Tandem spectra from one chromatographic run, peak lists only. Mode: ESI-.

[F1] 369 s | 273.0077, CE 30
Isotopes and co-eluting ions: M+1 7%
S (above 40% of base peak): m/z 188.9377
M (10-40%): m/z 167.0462
W (below 10%): m/z 82.9745,99.0576,150.0135,150.0222

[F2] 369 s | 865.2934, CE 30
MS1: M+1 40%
S (above 40% of base peak): m/z 719.2321
W (below 10%): m/z 145.0623,865.2850

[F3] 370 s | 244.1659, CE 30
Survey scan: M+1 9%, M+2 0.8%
S (above 40% of base peak): m/z 145.0945

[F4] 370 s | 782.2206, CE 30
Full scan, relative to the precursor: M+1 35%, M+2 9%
S (above 40% of base peak): m/z 782.2261
M (10-40%): m/z 61.9887
W (below 10%): m/z 719.2069,719.2368,722.2307,722.2665

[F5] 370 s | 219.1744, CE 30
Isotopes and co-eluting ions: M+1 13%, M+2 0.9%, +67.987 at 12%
S (above 40% of base peak): m/z 219.1706,219.1837

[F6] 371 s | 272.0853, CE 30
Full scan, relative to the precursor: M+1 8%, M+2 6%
S (above 40% of base peak): m/z 104.0320,145.0627,145.0765

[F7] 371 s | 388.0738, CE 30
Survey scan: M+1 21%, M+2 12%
S (above 40% of base peak): m/z 195.0686,241.0724
M (10-40%): m/z 154.0389,195.0861
W (below 10%): m/z 102.0045

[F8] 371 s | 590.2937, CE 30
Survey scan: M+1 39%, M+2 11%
S (above 40% of base peak): m/z 560.2805
M (10-40%): m/z 560.2595,572.2870

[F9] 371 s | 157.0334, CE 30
S (above 40% of base peak): m/z 59.0136,116.9508
W (below 10%): m/z 72.9588

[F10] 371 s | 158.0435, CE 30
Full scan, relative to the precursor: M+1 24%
S (above 40% of base peak): m/z 74.0256
M (10-40%): m/z 71.0119

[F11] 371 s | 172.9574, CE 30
S (above 40% of base peak): m/z 136.9377
W (below 10%): m/z 76.9685,154.9450

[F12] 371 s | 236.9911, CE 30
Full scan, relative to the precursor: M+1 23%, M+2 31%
S (above 40% of base peak): m/z 158.9588

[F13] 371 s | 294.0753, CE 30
S (above 40% of base peak): m/z 236.0196,294.0781
M (10-40%): m/z 109.0294,109.0360,136.9910
W (below 10%): m/z 97.0283

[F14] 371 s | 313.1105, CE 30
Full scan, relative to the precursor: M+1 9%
S (above 40% of base peak): m/z 145.0615
M (10-40%): m/z 127.0509
W (below 10%): m/z 84.0434,109.0416,128.0331,145.0832,150.0135,167.0387,188.9290,207.0319,255.9857,272.9023

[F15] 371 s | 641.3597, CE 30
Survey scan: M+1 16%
S (above 40% of base peak): m/z 527.3146

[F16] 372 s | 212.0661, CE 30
S (above 40% of base peak): m/z 111.0165,151.0518

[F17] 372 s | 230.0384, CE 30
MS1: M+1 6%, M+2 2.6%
S (above 40% of base peak): m/z 61.9888
M (10-40%): m/z 109.0372
W (below 10%): m/z 42.0006,84.0467,122.9648,127.0511,128.0337,145.0613,167.0381,168.0481

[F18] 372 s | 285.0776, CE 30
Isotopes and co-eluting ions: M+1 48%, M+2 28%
S (above 40% of base peak): m/z 59.0176,113.0347,114.0196,131.0439
M (10-40%): m/z 203.0240

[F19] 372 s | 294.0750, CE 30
S (above 40% of base peak): m/z 97.0269,109.0288
M (10-40%): m/z 236.0199,236.0290

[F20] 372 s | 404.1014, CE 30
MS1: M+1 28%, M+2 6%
S (above 40% of base peak): m/z 61.9893

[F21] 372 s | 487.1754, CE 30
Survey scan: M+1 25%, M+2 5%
S (above 40% of base peak): m/z 145.0618
M (10-40%): m/z 161.0412,221.0692
W (below 10%): m/z 59.0165,73.0311,89.0236,97.0290,101.0233,113.0208,119.0347,127.0534,143.0344,179.0539,179.0641,457.2738

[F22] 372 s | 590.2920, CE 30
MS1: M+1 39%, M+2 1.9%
S (above 40% of base peak): m/z 546.2281,590.2856
M (10-40%): m/z 526.2295,560.2774,560.2963

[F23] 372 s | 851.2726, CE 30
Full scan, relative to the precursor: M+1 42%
S (above 40% of base peak): m/z 719.2267

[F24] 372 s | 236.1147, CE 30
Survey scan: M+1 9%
S (above 40% of base peak): m/z 61.9887

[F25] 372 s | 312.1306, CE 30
S (above 40% of base peak): m/z 72.9927,147.0275
W (below 10%): m/z 60.9913

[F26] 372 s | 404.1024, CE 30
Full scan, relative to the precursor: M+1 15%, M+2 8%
S (above 40% of base peak): m/z 61.9888

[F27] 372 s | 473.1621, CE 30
S (above 40% of base peak): m/z 131.0458
M (10-40%): m/z 113.0342,179.0613,221.0646
W (below 10%): m/z 97.0283,161.0417,227.0436

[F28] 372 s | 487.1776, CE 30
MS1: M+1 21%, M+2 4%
S (above 40% of base peak): m/z 145.0615
W (below 10%): m/z 73.0306,83.0129,89.0270,97.0286,101.0230,119.0346,127.0502,143.0328,161.0451,179.0550,221.0655,263.0706

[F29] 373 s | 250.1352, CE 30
S (above 40% of base peak): m/z 250.1359
M (10-40%): m/z 127.0535,145.0580

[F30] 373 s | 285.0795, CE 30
S (above 40% of base peak): m/z 114.0249,131.0516

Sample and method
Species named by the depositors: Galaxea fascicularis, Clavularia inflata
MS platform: ABI Sciex 6600 TripleTOF
This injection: time: 72 h; material: whole coral holobiont; treatment: control (27 °C); method: HILIC, negative mode; chromatography: HILIC; ACQUITY UPLC BEH Amide (100 x 2.1mm,1.7um)
Project: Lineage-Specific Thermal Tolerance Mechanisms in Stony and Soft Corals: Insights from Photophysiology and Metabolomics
